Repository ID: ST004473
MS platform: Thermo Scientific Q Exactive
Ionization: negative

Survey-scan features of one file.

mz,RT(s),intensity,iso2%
278.000,633,1.3e5,-
218.022,633,7.3e4,-
186.104,633,6.8e4,-
468.100,633,6.4e4,-
208.935,633,5.9e4,-
278.035,633,4.8e4,-
441.081,634,1.0e5,-
250.982,634,3.9e4,-
396.079,634,3.8e4,-
112.052,636,3.7e5,-
235.954,636,1.3e5,-
608.160,636,8.8e4,-
421.078,636,7.3e4,-
196.994,637,1.3e5,-
245.043,640,3.9e5,-
284.052,640,2.7e5,-
427.086,640,9.0e4,-
344.073,640,8.3e4,-
141.071,640,6.9e4,-
95.010,640,5.7e4,-
260.007,640,5.4e4,-
176.984,642,9.1e4,-
115.004,642,8.3e4,-
420.105,642,7.5e4,-
95.010,642,7.0e4,-
251.067,642,3.9e4,-
487.107,642,3.9e4,-
96.977,643,1.5e5,-
159.066,643,7.4e4,-
366.055,643,4.3e4,-
560.165,643,4.2e4,-
179.990,644,2.5e5,-
130.040,646,1.7e5,-
324.044,646,5.4e4,-
76.970,647,3.8e5,-
308.013,647,1.6e5,-
242.041,647,1.5e5,-
107.036,647,7.2e4,-
379.091,647,7.2e4,-
91.030,647,4.4e4,-
214.072,647,4.3e4,-
124.052,647,4.1e4,-
106.041,649,4.4e5,-
180.143,649,2.1e5,-
116.057,649,1.5e5,-
116.052,649,7.6e4,-
232.979,649,6.2e4,-
99.047,649,5.1e4,-
397.102,649,4.6e4,-
134.047,652,3.0e5,-
274.061,652,7.2e4,-
299.136,652,4.4e4,-
258.921,652,4.3e4,-
165.041,652,4.2e4,-
212.060,653,3.6e5,-
349.092,653,3.3e5,-
289.070,653,1.7e5,-
351.087,653,1.6e5,-
125.899,653,1.2e5,-
132.868,653,1.1e5,-
122.022,653,9.1e4,-
121.014,653,8.2e4,-
190.040,653,7.8e4,-
232.050,653,7.1e4,-
534.151,653,7.1e4,-
291.066,653,7.0e4,-
238.067,653,6.9e4,-
319.127,653,6.6e4,-
222.016,653,6.1e4,-
254.107,653,6.0e4,-
134.973,653,5.9e4,-
213.015,653,5.3e4,-
147.946,653,5.0e4,-
134.866,653,4.7e4,-
348.006,653,4.6e4,-
123.902,654,4.1e5,-
255.133,654,3.9e5,-
292.034,654,3.8e5,35
200.054,654,2.3e5,-
95.980,654,2.3e5,-
125.900,654,2.2e5,-
233.151,654,1.5e5,-
180.145,654,9.0e4,-
119.947,654,8.6e4,-
166.014,654,7.8e4,-
214.049,654,7.5e4,-
161.045,654,7.0e4,-
234.041,654,4.9e4,-
258.083,654,4.7e4,-
136.863,654,4.1e4,-
232.012,656,8.1e4,-
114.056,656,6.8e4,-
174.955,656,3.9e4,-
219.175,657,1.9e5,-
114.937,657,6.0e4,-
149.047,657,6.0e4,-
127.897,657,5.8e4,-
122.967,657,5.7e4,-
96.985,657,4.9e4,-
350.095,657,4.1e4,-
121.944,657,3.9e4,-
130.135,659,1.5e5,-
225.015,659,1.4e5,-
134.865,659,8.7e4,-
101.981,659,5.2e4,-
262.029,659,5.0e4,-
164.035,659,4.9e4,-
130.040,661,1.7e5,-
157.098,661,8.5e4,-
180.926,661,5.5e4,-
156.005,661,4.1e4,-
172.958,663,4.2e5,-
154.947,663,3.0e5,-
100.986,663,1.2e5,-
183.005,663,1.0e5,-
182.988,663,6.4e4,-
155.083,663,5.7e4,-
173.957,663,5.3e4,-
225.052,663,4.5e4,-
166.957,663,3.9e4,-
80.012,663,3.9e4,-
144.975,664,9.3e4,-
143.991,664,8.1e4,-
220.179,664,4.0e4,-
112.052,666,3.4e5,-
244.906,666,4.0e4,-
131.035,667,2.7e5,-
116.972,667,7.0e4,-
201.077,667,4.0e4,-
211.000,669,8.6e4,-
141.071,669,6.7e4,-
286.974,669,4.8e4,-
310.935,669,3.9e4,-
181.009,670,3.5e5,-
130.135,670,1.5e5,-
246.981,670,1.0e5,-
270.943,670,9.0e4,-
95.010,670,6.2e4,-
294.904,671,5.6e4,-
95.980,673,2.2e5,-
204.971,673,2.1e5,-
188.939,673,1.8e5,-
228.932,673,1.7e5,-
130.040,673,1.4e5,-
206.950,673,4.4e4,-
162.960,674,2.8e5,-
94.951,674,6.9e4,-
204.913,674,5.6e4,-
145.051,677,1.1e5,-
135.895,679,4.5e4,-
227.005,679,4.0e4,-
116.111,680,3.9e5,-
136.892,680,1.3e5,-
195.906,680,6.4e4,-
130.134,681,1.4e5,-
236.953,681,8.2e4,-
250.145,681,4.7e4,-
283.998,683,4.6e4,-
367.027,683,4.0e4,-
117.038,684,4.0e5,-
122.045,684,2.4e5,-
242.052,684,3.9e4,-
73.029,686,4.4e5,-
148.052,686,4.0e5,-
117.929,686,2.9e5,-
104.034,686,2.7e5,-
130.040,686,1.4e5,-
251.048,686,1.2e5,-
140.963,686,8.7e4,-
247.947,686,7.8e4,-
148.997,686,6.7e4,-
381.107,686,3.9e4,-
207.058,687,2.6e5,-
116.031,687,2.6e5,-
475.133,687,1.5e5,-
77.015,687,1.5e5,-
250.076,687,1.4e5,-
545.208,687,6.2e4,-
85.018,687,4.5e4,-
359.125,688,3.9e5,-
145.030,688,3.7e5,-
116.112,688,2.2e5,-
158.034,688,1.5e5,-
110.045,688,1.1e5,-
259.077,688,7.0e4,-
301.152,688,5.4e4,-
207.031,688,4.5e4,-
265.148,690,7.6e4,-
288.054,690,6.3e4,-
455.142,690,4.5e4,-
517.180,690,4.1e4,-
222.047,691,4.0e5,-
112.052,691,3.3e5,-
269.059,691,1.1e5,-
215.033,691,8.0e4,-
135.030,691,5.7e4,-
225.054,691,5.4e4,-
136.040,691,5.2e4,-
158.939,693,1.7e5,-
131.035,693,1.6e5,-
